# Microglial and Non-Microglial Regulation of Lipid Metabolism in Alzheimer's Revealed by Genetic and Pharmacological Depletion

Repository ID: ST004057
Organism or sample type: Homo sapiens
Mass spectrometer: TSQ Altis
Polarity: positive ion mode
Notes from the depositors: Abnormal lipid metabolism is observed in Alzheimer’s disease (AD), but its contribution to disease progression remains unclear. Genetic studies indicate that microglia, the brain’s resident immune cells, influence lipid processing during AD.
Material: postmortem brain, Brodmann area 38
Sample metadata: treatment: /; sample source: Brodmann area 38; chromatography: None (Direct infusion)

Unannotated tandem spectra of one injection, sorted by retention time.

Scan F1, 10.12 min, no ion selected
[680.429 28];
[681.549 11];
[738.515 10];
[740.518 35];
[741.567 16];
[764.510 7];
[766.556 100];
[767.566 34];
[768.549 18];
[794.644 20]

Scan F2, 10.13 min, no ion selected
[680.437 35];
[681.426 11];
[738.493 11];
[740.559 37];
[741.568 13];
[766.563 100];
[767.587 35];
[768.598 20];
[794.619 16];
[795.601 8]

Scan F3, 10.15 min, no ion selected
[680.456 27];
[738.535 10];
[740.563 38];
[741.573 11];
[766.569 100];
[767.574 34];
[768.564 19];
[792.585 9];
[794.635 14];
[795.647 7]

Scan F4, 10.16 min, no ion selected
[680.425 35];
[681.399 15];
[740.632 34];
[741.599 15];
[766.570 100];
[767.557 41];
[768.658 15];
[792.540 8];
[794.603 18];
[795.642 8]

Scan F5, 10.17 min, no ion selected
[680.517 28];
[681.436 11];
[738.542 8];
[740.561 38];
[741.619 11];
[766.570 100];
[767.584 40];
[768.558 18];
[794.593 20];
[795.611 9]

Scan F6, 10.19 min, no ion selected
[680.433 34];
[738.516 10];
[740.570 32];
[741.651 15];
[766.559 100];
[767.565 46];
[768.542 18];
[792.616 9];
[794.673 18];
[795.611 9]

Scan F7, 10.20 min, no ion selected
[680.423 23];
[681.438 8];
[738.509 9];
[740.558 33];
[741.596 10];
[766.543 100];
[767.564 39];
[768.549 19];
[792.600 9];
[794.613 22]

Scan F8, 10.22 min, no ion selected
[680.433 27];
[681.563 12];
[738.505 8];
[740.549 35];
[741.570 11];
[766.576 100];
[767.646 39];
[768.585 17];
[792.618 7];
[794.570 24]

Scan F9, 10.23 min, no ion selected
[680.404 28];
[681.524 11];
[738.566 11];
[740.541 37];
[741.500 12];
[766.572 100];
[767.565 48];
[768.610 17];
[792.529 8];
[794.590 20]

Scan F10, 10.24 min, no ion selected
[680.482 29];
[681.389 10];
[738.562 9];
[740.540 29];
[741.608 11];
[766.567 100];
[767.561 44];
[768.563 20];
[794.626 22];
[795.714 9]

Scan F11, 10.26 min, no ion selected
[680.442 33];
[681.408 9];
[740.518 32];
[741.566 11];
[766.579 100];
[767.575 39];
[768.532 19];
[792.616 12];
[794.596 16];
[795.565 8]

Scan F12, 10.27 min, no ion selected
[680.440 30];
[738.562 9];
[740.629 38];
[741.531 12];
[766.548 100];
[767.569 39];
[768.577 16];
[792.598 9];
[794.615 22];
[795.572 8]
